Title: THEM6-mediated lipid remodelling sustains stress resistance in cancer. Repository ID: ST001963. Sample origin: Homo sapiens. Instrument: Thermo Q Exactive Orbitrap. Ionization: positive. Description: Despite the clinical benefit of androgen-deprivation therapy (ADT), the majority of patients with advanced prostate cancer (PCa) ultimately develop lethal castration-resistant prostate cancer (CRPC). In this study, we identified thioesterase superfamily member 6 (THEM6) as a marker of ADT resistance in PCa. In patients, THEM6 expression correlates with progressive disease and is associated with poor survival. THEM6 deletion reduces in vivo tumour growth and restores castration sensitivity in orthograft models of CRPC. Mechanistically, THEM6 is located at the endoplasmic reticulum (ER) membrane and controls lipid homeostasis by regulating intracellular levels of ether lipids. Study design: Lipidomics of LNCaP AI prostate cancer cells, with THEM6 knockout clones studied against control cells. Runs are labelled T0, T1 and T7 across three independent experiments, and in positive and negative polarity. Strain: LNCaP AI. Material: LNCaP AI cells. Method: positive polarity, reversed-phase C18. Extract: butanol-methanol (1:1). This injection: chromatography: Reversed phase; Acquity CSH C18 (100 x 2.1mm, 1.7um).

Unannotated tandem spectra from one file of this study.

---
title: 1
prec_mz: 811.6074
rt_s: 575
mz_values: [86.096, 146.982, 184.074, 628.535, 752.526]
intensity_values: [3, 3, 100, 2, 1]

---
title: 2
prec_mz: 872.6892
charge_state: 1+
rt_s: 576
mz_values: [163.065, 184.073, 207.805, 288.310, 814.619]
intensity_values: [3, 100, 3, 3, 11]

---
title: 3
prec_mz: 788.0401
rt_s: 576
mz_values: [86.097, 184.074]
intensity_values: [2, 100]

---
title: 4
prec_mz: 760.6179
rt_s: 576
mz_values: [86.096, 184.073, 185.077, 760.613]
intensity_values: [2, 100, 6, 2]

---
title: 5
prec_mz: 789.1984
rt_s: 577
mz_values: [86.097, 184.074, 185.077]
intensity_values: [2, 100, 6]

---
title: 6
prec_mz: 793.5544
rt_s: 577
mz_values: [120.966, 164.008, 184.074, 185.077, 186.078, 187.081, 541.717, 577.356, 600.625, 630.551, 651.532, 652.537, 750.515, 793.547]
intensity_values: [30, 64, 41, 20, 30, 5, 4, 3, 3, 16, 11, 100, 23, 25]

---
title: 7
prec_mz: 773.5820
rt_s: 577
mz_values: [86.096, 184.074, 185.077, 341.306, 342.308, 343.313, 344.314, 630.557, 631.558, 632.561]
intensity_values: [3, 100, 12, 4, 7, 6, 1, 4, 5, 20]

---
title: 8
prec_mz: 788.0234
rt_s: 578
mz_values: [86.097, 184.074]
intensity_values: [2, 100]

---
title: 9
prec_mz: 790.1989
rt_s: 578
mz_values: [86.097, 184.074, 185.077, 186.078]
intensity_values: [2, 100, 16, 3]

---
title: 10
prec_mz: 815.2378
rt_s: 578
mz_values: [86.097, 184.074, 185.077]
intensity_values: [2, 100, 5]

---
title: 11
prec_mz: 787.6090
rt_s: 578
mz_values: [86.097, 184.073, 185.077]
intensity_values: [2, 100, 2]

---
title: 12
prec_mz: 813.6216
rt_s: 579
mz_values: [86.096, 184.074, 185.077, 186.078]
intensity_values: [2, 100, 5, 1]

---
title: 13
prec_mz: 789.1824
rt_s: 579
mz_values: [86.096, 184.073, 185.077]
intensity_values: [2, 100, 5]

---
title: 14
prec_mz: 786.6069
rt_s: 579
mz_values: [86.096, 184.074, 185.077]
intensity_values: [2, 100, 9]

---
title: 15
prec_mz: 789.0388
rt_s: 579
mz_values: [86.097, 184.073, 185.077]
intensity_values: [2, 100, 3]

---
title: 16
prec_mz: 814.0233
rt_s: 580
mz_values: [86.097, 184.073]
intensity_values: [2, 100]

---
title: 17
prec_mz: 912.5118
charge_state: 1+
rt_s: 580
mz_values: [98.960, 111.042, 121.977, 381.818, 622.796, 626.728, 814.408, 814.534]
intensity_values: [4, 3, 3, 4, 6, 4, 5, 100]

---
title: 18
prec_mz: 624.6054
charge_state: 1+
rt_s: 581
mz_values: [59.061, 124.964, 205.897, 264.996, 393.827, 466.463, 601.997]
intensity_values: [100, 3, 3, 3, 3, 3, 3]

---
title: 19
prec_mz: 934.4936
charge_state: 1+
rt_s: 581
mz_values: [146.982, 427.274, 631.563, 777.533, 814.532, 915.740]
intensity_values: [9, 7, 7, 12, 100, 7]

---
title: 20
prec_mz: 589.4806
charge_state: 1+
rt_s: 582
mz_values: [117.958, 402.660, 540.600, 551.092, 589.475]
intensity_values: [7, 7, 8, 7, 100]

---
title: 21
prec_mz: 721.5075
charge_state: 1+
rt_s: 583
mz_values: [59.061, 145.124, 151.989, 168.044, 184.074, 580.539, 662.509]
intensity_values: [100, 5, 5, 6, 62, 63, 7]

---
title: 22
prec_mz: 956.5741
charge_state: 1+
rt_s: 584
mz_values: [77.106, 146.982, 167.964, 390.675, 560.476, 627.903, 653.548, 777.540, 836.604]
intensity_values: [18, 36, 18, 19, 20, 21, 72, 73, 100]

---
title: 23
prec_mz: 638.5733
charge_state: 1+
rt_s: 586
mz_values: [53.801, 61.417, 61.696, 68.527, 72.257, 73.744, 91.374, 153.581, 162.647, 295.514, 305.055, 366.477, 603.532]
intensity_values: [13, 17, 15, 15, 19, 17, 100, 17, 20, 17, 19, 16, 24]

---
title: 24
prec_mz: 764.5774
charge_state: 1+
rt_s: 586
mz_values: [85.015, 87.975, 93.992, 102.128, 114.084, 184.074, 236.237, 264.269, 332.962, 349.348, 438.669, 512.700, 586.585]
intensity_values: [4, 3, 4, 100, 4, 22, 43, 7, 4, 5, 4, 5, 5]

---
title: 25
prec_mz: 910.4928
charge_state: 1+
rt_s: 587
mz_values: [105.031, 152.019, 254.017, 359.990, 396.289, 606.900, 621.246, 790.536, 910.492]
intensity_values: [3, 3, 4, 4, 4, 4, 4, 100, 9]

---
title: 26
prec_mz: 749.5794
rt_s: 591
mz_values: [83.086, 86.096, 88.112, 95.086, 97.101, 184.074, 185.077, 606.555, 607.557, 608.560]
intensity_values: [1, 1, 2, 2, 1, 100, 14, 8, 7, 30]

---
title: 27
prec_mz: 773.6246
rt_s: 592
mz_values: [67.055, 69.070, 81.070, 83.086, 95.086, 97.102, 109.101, 111.117, 121.101, 123.117, 135.117, 184.073, 185.077, 265.252, 266.257, 293.285, 294.289, 308.296, 631.566, 632.570, 633.572]
intensity_values: [2, 2, 3, 3, 4, 3, 3, 2, 3, 2, 2, 38, 3, 2, 2, 3, 3, 1, 8, 100, 3]

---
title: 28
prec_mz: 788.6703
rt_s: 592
mz_values: [86.096, 184.073, 185.077]
intensity_values: [2, 100, 3]

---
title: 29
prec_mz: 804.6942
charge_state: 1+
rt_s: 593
mz_values: [60.065, 62.034, 65.913, 88.112, 98.064, 165.000, 184.074, 185.077, 186.079, 201.099, 571.529, 605.560]
intensity_values: [2, 2, 2, 47, 2, 2, 100, 27, 8, 2, 3, 3]

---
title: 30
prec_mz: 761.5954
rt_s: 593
mz_values: [86.096, 104.107, 125.000, 184.074, 185.077]
intensity_values: [2, 1, 1, 100, 4]

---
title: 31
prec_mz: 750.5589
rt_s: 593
mz_values: [88.112, 184.074, 185.077, 186.078, 334.798, 566.566, 607.555, 609.564, 654.329]
intensity_values: [100, 39, 9, 2, 1, 1, 2, 1, 1]

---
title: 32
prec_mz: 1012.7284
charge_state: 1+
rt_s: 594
mz_values: [87.925, 138.927, 352.059, 597.647, 974.652, 1012.728]
intensity_values: [4, 4, 5, 5, 5, 100]

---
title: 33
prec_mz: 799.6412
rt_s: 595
mz_values: [86.097, 184.074, 185.077]
intensity_values: [2, 100, 4]

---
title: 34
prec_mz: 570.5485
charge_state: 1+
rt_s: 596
mz_values: [57.070, 67.054, 69.070, 81.070, 89.060, 95.086, 109.101, 123.117, 132.111, 185.912, 206.957, 225.222, 262.838, 272.297, 570.547]
intensity_values: [12, 7, 8, 9, 10, 14, 18, 9, 8, 8, 8, 11, 9, 9, 100]

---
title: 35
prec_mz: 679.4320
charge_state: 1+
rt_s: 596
mz_values: [55.930, 62.037, 87.929, 90.056, 159.088, 188.002, 228.113, 455.181, 511.244, 576.995]
intensity_values: [4, 4, 5, 4, 5, 5, 4, 7, 100, 5]

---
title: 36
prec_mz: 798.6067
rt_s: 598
mz_values: [86.097, 184.074, 657.581]
intensity_values: [2, 100, 4]

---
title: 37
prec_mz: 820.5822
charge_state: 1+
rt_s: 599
mz_values: [120.966, 164.009, 184.072, 372.900, 390.205, 552.802, 655.583, 657.579, 679.558, 761.538, 820.593]
intensity_values: [19, 100, 18, 14, 16, 11, 13, 21, 72, 54, 23]

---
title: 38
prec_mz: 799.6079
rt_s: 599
mz_values: [86.096, 184.074, 185.077, 658.585]
intensity_values: [2, 100, 10, 3]

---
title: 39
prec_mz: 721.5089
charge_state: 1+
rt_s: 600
mz_values: [59.061, 184.074, 220.997, 234.845, 319.777, 360.861, 404.178]
intensity_values: [100, 36, 7, 7, 7, 7, 7]

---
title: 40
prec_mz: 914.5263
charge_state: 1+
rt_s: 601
mz_values: [78.953, 94.105, 123.992, 403.004, 466.322, 541.501, 816.547]
intensity_values: [3, 4, 4, 4, 4, 5, 100]
